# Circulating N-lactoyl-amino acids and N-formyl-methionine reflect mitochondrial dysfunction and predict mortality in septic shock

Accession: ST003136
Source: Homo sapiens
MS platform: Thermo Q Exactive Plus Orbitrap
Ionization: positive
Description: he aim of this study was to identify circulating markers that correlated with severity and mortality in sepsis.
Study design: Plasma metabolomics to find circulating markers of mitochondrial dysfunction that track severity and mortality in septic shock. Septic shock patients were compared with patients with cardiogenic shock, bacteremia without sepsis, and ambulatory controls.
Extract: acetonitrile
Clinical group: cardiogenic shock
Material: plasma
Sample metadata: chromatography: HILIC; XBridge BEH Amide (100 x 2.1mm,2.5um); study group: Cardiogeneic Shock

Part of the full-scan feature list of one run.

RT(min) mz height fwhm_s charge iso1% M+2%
1.62 291.145 3.1e8 5 1 15 -
1.62 308.051 3.8e7 6 1 16 36
1.62 703.574 2.2e7 6 1 40 9
1.62 701.559 1.8e7 5 1 43 -
1.62 403.361 1.6e7 5 1 25 -
1.62 396.147 1.3e7 5 - - -
1.62 426.358 9.3e6 5 - - -
1.62 316.154 8.9e6 6 1 21 -
1.62 729.590 7.8e6 6 - - -
1.62 675.543 6.5e6 3 1 44 -
1.62 400.342 6.3e6 3 1 26 -
1.62 424.342 5.3e6 5 - - -
1.62 811.666 4.4e6 5 1 47 29
1.62 298.347 2.5e6 3 - - -
1.62 398.326 2.4e6 3 - - -
1.62 114.091 2.3e6 7 1 9 -
1.62 689.559 2.1e6 6 1 41 -
1.62 731.604 2.0e6 6 - - -
1.62 757.621 1.6e6 5 1 63 -
1.62 785.649 1.6e6 6 - - -
1.62 904.590 1.4e6 6 - - -
1.64 381.367 1.8e7 5 1 19 -
1.66 370.295 4.2e6 5 1 27 -
1.66 583.255 3.6e6 6 1 35 -
1.66 480.345 3.6e6 5 1 27 -
1.67 524.371 1.2e8 5 1 29 5
1.67 544.340 7.9e7 6 1 31 -
1.67 546.356 1.1e7 5 1 31 -
1.67 568.339 8.7e6 5 1 34 -
1.67 184.073 3.6e6 16 1 6 -
1.67 368.279 3.4e6 3 1 21 -
1.67 299.139 3.3e6 6 1 18 -
1.67 570.356 2.3e6 6 1 28 -
1.67 814.508 1.3e6 5 1 47 -
1.69 522.356 9.1e7 5 1 29 -
1.69 520.340 7.6e7 6 1 28 -
1.69 510.355 8.6e6 5 1 26 6
1.69 542.323 2.8e6 6 1 38 -
1.69 508.376 2.3e6 6 1 25 -
1.69 493.127 2.0e6 6 1 25 -
1.69 344.279 1.6e6 5 1 27 -
1.71 496.340 4.0e8 5 1 27 5
1.71 502.293 5.7e6 6 1 25 -
1.71 526.292 4.5e6 6 1 29 -
1.71 991.672 4.5e6 5 1 57 14
1.71 786.477 3.4e6 6 1 44 13
1.71 554.393 1.7e6 6 1 37 -
1.73 494.324 8.9e6 7 1 27 -
1.73 482.324 5.4e6 7 1 25 4
1.73 482.360 2.7e6 5 1 25 -
1.73 342.264 2.4e6 6 1 19 -
1.73 480.309 2.4e6 6 1 25 -
1.75 478.293 2.9e6 6 1 25 -
1.77 454.293 2.6e6 7 1 26 -
1.77 270.054 1.6e6 13 - - -
1.79 468.309 4.1e6 6 1 25 4
1.81 403.361 3.5e6 7 1 25 3
1.81 400.342 1.5e6 7 1 26 -
1.83 100.076 9.4e6 10 1 5 -
1.85 382.371 1.3e6 7 - - -
1.89 312.065 2.0e6 18 1 12 -
1.93 123.055 1.5e6 11 1 7 -
1.99 118.086 1.6e6 12 1 5 -
2.03 185.129 1.1e7 13 1 9 -
2.05 170.118 2.4e6 13 1 10 -
2.11 203.093 2.4e7 13 1 10 -
2.23 153.066 2.2e7 16 1 7 1
2.31 484.083 2.1e6 40 1 22 33
2.31 136.039 1.3e6 8 1 10 -
2.33 520.340 2.4e7 28 - - -
2.35 496.340 1.3e8 28 1 27 5
2.35 554.393 2.3e6 10 1 29 7
2.35 991.672 1.5e6 13 1 54 17
2.37 314.232 3.4e6 28 1 18 -
2.37 526.293 1.4e6 25 1 34 -
2.41 518.322 6.7e6 12 1 27 -
2.41 494.324 3.9e6 26 1 26 -
2.41 316.248 3.2e6 33 1 19 2
2.41 482.324 2.3e6 24 1 25 4
2.41 468.309 2.0e6 25 1 27 -
2.41 502.293 2.0e6 24 1 28 -
2.41 534.295 1.5e6 12 1 27 7
2.41 160.097 1.5e6 10 1 8 -
2.43 219.088 3.8e6 10 1 12 -
2.45 318.170 1.8e6 12 1 19 2
2.58 307.140 1.9e6 11 1 13 1
2.58 304.019 1.6e6 16 1 15 37
2.60 121.072 3.1e6 9 1 2 -
2.62 172.040 2.9e6 11 1 6 4
2.81 128.082 1.3e6 10 1 5 -
2.83 310.201 4.5e6 25 1 18 2
2.83 512.335 1.3e6 24 1 26 5
2.87 291.236 1.4e7 21 1 16 1
2.87 288.217 2.9e6 23 1 16 1
3.02 308.085 1.3e6 11 1 12 -
3.08 583.255 1.4e6 26 1 36 -
3.10 137.046 4.2e7 5 1 6 -
3.10 159.028 1.3e7 6 1 6 -
3.10 175.002 3.1e6 6 1 5 7
3.12 295.066 2.9e6 5 1 12 -
